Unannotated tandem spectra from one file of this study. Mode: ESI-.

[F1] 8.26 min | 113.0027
over 50%: m/z 68.995
4 to 15%: m/z 113.003

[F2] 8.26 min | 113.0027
over 50%: m/z 68.996
15 to 50%: m/z 113.003

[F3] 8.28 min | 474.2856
over 50%: m/z 115.921, 116.928, 134.895
15 to 50%: m/z 99.926, 100.934, 136.892, 144.923, 474.286
4 to 15%: m/z 112.986, 113.003, 116.921, 117.929, 135.895, 381.232

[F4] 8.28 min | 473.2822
over 50%: m/z 473.283
up to 4%: m/z 205.160, 457.249

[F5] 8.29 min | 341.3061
over 50%: m/z 341.306

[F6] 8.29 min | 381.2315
over 50%: m/z 381.231

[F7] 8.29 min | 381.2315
over 50%: m/z 381.232
4 to 15%: m/z 96.960

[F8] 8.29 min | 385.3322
over 50%: m/z 385.333
4 to 15%: m/z 72.993

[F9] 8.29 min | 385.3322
over 50%: m/z 385.333
4 to 15%: m/z 72.993

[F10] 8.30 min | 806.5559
over 50%: m/z 806.556

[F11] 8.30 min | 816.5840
over 50%: m/z 770.580

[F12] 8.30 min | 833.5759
over 50%: m/z 833.575
